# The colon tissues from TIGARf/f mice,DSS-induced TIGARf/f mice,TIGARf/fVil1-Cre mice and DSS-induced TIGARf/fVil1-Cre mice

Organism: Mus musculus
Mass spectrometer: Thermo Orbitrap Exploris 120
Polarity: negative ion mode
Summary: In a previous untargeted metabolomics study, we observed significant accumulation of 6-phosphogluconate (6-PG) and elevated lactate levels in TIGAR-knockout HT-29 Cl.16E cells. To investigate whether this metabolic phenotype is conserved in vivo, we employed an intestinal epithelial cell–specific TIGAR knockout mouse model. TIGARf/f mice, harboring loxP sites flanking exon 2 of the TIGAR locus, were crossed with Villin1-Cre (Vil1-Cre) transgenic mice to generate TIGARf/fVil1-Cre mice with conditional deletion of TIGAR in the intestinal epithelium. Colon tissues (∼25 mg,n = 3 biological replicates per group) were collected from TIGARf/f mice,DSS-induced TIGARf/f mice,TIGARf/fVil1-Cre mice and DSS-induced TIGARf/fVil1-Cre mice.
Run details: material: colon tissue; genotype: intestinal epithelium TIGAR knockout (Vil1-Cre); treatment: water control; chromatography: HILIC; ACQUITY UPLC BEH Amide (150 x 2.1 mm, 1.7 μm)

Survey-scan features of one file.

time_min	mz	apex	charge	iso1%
8.69	168.043	1.4e6	1	5
8.80	611.144	7.1e6	1	26
8.80	305.069	4.9e6	2	26
8.80	633.126	1.6e6	1	26
11.56	141.017	2.7e6	-	-
11.66	409.311	6.6e6	1	30
12.26	384.971	1.2e6	-	-
12.45	146.966	5.0e6	-	-
12.52	172.958	1.7e6	-	-
12.53	154.947	1.7e6	-	-
12.54	232.925	4.0e6	-	-
12.54	94.981	2.1e6	-	-
12.54	292.891	1.7e6	-	-
12.54	196.994	1.2e6	-	-
12.55	256.961	2.8e6	-	-
12.55	119.017	1.6e6	-	-
12.57	119.017	1.6e6	1	5
12.85	255.233	3.9e6	-	-
12.85	339.199	2.5e6	-	-
12.96	85.004	1.2e6	-	-
12.97	94.981	1.2e6	-	-
13.02	94.981	1.2e6	-	-
13.05	205.160	1.4e6	-	-
13.08	73.030	2.7e6	-	-
13.08	143.108	1.2e6	-	-
13.10	85.004	1.2e6	-	-
13.21	141.017	4.3e6	-	-
13.27	141.017	7.0e6	-	-
13.38	141.017	6.4e6	-	-
13.58	85.004	2.5e6	1	2
13.85	85.004	1.4e6	-	-
13.87	141.017	6.0e6	-	-
13.91	85.004	1.8e6	1	2
13.96	141.017	5.9e6	-	-
14.08	141.017	5.9e6	-	-
14.32	85.004	1.3e6	-	-
14.44	141.017	5.8e6	-	-
14.46	85.004	1.3e6	-	-
14.52	85.004	1.2e6	-	-
14.63	85.004	1.3e6	-	-
14.73	85.004	1.8e6	-	-
14.74	141.017	5.9e6	-	-
14.89	141.017	5.7e6	-	-
14.91	141.017	5.6e6	-	-
